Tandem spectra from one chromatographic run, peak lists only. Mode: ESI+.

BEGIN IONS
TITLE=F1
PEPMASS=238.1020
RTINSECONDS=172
120.080 100
192.101 99
193.103 33
166.084 19
136.921 14
220.074 12
180.923 10
220.035 10
END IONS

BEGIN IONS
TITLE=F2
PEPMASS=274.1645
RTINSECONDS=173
133.084 100
89.059 98
177.109 57
199.130 29
228.156 26
265.167 26
221.135 25
272.115 24
208.037 23
113.060 22
END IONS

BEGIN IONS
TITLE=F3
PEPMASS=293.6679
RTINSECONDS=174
247.163 100
181.087 94
178.120 65
171.130 58
292.143 57
90.060 56
189.053 55
157.120 52
242.053 38
END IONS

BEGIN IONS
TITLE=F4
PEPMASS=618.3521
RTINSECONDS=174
618.350 100
380.230 58
578.296 54
616.588 50
616.359 49
169.090 45
134.086 42
314.199 40
540.016 40
439.260 39
END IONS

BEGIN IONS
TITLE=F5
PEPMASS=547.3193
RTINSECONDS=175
177.112 100
265.166 67
545.282 41
133.087 36
89.059 35
177.142 34
530.181 33
530.511 31
415.247 31
221.143 30
END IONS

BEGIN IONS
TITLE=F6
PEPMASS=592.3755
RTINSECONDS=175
576.918 100
527.290 93
420.963 91
542.889 90
213.142 88
287.055 88
540.280 88
590.607 85
176.118 84
149.092 82
END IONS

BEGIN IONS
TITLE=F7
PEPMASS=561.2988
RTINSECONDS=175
133.085 100
547.332 88
177.112 31
87.043 29
323.161 28
343.227 27
445.221 26
547.047 24
267.176 24
455.265 23
END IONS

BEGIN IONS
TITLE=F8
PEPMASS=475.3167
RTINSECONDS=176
475.323 100
379.239 17
468.244 15
400.722 14
392.744 13
177.109 12
458.230 12
130.050 11
126.059 11
193.113 10
END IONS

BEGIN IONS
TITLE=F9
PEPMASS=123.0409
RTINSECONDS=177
123.044 100
105.032 17
79.056 9
105.144 2
END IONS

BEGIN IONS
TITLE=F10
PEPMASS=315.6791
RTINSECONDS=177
89.059 100
293.142 95
233.067 82
307.686 74
210.120 72
133.086 62
177.111 58
175.082 50
232.131 44
190.059 42
END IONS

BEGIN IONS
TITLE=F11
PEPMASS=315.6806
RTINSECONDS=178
189.046 100
89.062 94
286.064 83
232.120 81
177.109 76
234.130 75
293.154 74
133.084 68
226.085 67
207.133 66
END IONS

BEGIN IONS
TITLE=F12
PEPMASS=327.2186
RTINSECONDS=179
284.171 100
305.064 80
177.121 74
112.125 73
133.090 68
310.255 59
293.100 55
310.000 53
250.101 52
322.156 49
END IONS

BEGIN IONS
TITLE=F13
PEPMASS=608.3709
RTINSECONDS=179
591.358 100
133.084 28
592.357 24
89.060 21
605.341 17
606.353 15
605.627 9
221.138 9
176.099 7
265.164 7
END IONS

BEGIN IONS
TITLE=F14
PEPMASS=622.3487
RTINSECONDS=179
605.332 100
103.038 84
133.085 64
606.326 37
540.015 37
178.111 31
323.169 30
620.642 27
274.098 25
606.365 24
END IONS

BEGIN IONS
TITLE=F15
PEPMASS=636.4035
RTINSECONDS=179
630.147 100
304.946 68
244.127 57
633.351 56
633.946 56
457.130 55
559.326 49
634.356 46
221.156 46
381.182 45
END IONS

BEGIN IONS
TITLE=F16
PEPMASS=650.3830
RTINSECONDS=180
177.109 100
440.250 83
129.106 66
309.189 64
648.805 63
219.122 60
252.105 59
482.898 59
444.242 58
84.082 57
END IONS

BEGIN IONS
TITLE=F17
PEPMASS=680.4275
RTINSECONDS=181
133.085 100
635.390 66
177.111 63
175.092 36
89.059 23
132.074 17
251.124 16
476.685 16
533.315 16
545.222 15
END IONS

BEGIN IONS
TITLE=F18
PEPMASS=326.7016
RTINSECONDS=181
89.059 100
177.110 67
133.084 62
221.139 43
263.125 18
134.091 14
267.279 13
167.105 13
243.158 13
146.097 12
END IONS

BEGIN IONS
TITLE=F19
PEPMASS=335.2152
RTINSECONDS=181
318.195 100
133.087 53
89.060 48
177.112 30
221.140 25
210.121 19
319.203 17
199.129 17
329.189 15
315.658 12
END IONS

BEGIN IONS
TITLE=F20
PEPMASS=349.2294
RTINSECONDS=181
89.060 100
177.111 65
319.103 37
133.084 36
313.190 33
157.105 32
274.070 25
265.163 24
221.146 22
231.072 22
END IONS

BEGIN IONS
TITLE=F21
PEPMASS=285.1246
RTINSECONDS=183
171.116 100
165.095 96
147.074 83
139.031 82
242.075 71
266.179 58
283.130 44
END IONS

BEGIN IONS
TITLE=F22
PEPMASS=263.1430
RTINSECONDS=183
206.138 100
227.126 19
245.137 16
188.127 12
207.142 9
102.052 6
125.095 6
END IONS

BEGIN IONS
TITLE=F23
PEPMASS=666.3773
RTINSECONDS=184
666.386 100
649.362 16
103.038 11
133.085 10
133.065 7
400.735 5
661.003 5
207.114 5
643.516 5
455.956 5
END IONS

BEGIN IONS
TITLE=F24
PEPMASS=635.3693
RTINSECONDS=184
619.367 100
133.087 57
177.109 56
329.182 52
496.725 46
630.342 44
633.812 44
400.250 44
133.047 42
446.258 42
END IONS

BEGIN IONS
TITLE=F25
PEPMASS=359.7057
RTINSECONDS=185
133.086 100
351.200 98
89.060 68
340.208 37
177.110 32
221.137 29
166.092 28
351.697 19
340.709 17
232.128 15
END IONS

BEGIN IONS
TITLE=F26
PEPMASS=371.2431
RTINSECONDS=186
133.085 100
177.117 68
89.056 63
231.152 49
351.162 49
309.219 48
172.048 48
173.135 45
117.088 45
219.126 43
END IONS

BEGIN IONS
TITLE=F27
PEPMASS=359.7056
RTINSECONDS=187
351.195 100
133.086 56
349.199 45
340.707 35
254.141 28
199.123 25
177.123 25
240.118 22
341.128 22
145.018 21
END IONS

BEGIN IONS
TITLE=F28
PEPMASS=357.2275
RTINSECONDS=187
340.206 100
177.112 72
199.128 27
221.138 26
243.149 24
348.717 23
310.022 21
133.086 20
271.062 19
184.096 17
END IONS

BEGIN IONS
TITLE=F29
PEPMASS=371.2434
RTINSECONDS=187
369.182 100
250.132 56
212.097 55
315.164 51
338.165 49
206.824 48
334.218 44
165.098 43
177.112 43
132.102 42
END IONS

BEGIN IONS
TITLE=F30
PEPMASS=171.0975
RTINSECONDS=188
125.096 100
97.100 62
107.085 15
98.103 14
153.090 10
108.090 9
83.081 8
143.105 8
111.079 5
135.078 5
END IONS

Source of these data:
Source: Homo sapiens
Acquired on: maXis
Preparation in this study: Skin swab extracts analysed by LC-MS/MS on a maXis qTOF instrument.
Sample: material: skin swab extract
Dataset: skin swabs
